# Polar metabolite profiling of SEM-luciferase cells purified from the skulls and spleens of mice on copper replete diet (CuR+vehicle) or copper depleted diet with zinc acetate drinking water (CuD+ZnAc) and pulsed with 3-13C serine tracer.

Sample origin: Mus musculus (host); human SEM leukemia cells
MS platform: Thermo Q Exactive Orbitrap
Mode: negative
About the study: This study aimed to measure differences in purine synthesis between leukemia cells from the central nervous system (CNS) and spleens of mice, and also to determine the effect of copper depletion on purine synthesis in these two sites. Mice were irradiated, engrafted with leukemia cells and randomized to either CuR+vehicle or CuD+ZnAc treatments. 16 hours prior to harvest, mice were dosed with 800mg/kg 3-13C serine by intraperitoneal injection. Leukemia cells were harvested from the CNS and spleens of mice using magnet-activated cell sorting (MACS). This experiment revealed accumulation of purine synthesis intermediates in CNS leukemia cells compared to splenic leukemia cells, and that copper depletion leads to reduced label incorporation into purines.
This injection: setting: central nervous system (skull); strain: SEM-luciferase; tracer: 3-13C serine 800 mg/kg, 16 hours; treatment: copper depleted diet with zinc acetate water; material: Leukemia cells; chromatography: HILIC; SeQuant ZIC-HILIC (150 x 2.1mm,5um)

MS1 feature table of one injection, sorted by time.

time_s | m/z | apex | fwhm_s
117 | 318.999 | 3.3e5 | 13
117 | 471.071 | 3.2e5 | 6
117 | 768.555 | 3.0e5 | 25
117 | 639.902 | 2.8e5 | 9
117 | 316.950 | 2.7e5 | 15
117 | 327.219 | 2.6e5 | 17
117 | 220.147 | 2.4e5 | 11
117 | 239.166 | 1.9e5 | 13
118 | 408.982 | 2.4e6 | 25
118 | 275.980 | 1.8e6 | 25
118 | 498.291 | 6.2e5 | 15
118 | 545.319 | 5.3e5 | 13
118 | 287.224 | 4.2e5 | 14
118 | 240.034 | 3.9e5 | 21
118 | 293.140 | 3.6e5 | 83
118 | 341.208 | 3.6e5 | 7
118 | 804.581 | 2.7e5 | 19
118 | 575.997 | 2.7e5 | 9
118 | 223.029 | 2.7e5 | 15
118 | 633.373 | 2.5e5 | 9
118 | 752.561 | 2.3e5 | 9
118 | 356.119 | 2.2e5 | 9
118 | 673.370 | 2.0e5 | 9
119 | 297.154 | 3.8e6 | 148
119 | 171.140 | 2.7e6 | 22
119 | 289.981 | 1.5e6 | 25
119 | 210.041 | 1.4e6 | 26
119 | 297.245 | 7.4e5 | 34
119 | 313.166 | 7.2e5 | 98
119 | 249.150 | 5.5e5 | 28
119 | 209.096 | 5.4e5 | 21
119 | 285.208 | 5.1e5 | 33
119 | 341.197 | 4.5e5 | 83
119 | 551.958 | 3.2e5 | 11
119 | 262.065 | 2.7e5 | 18
120 | 258.008 | 3.6e6 | 23
120 | 379.028 | 9.5e5 | 13
120 | 297.172 | 5.8e5 | 25
120 | 223.135 | 4.8e5 | 25
120 | 338.108 | 4.7e5 | 25
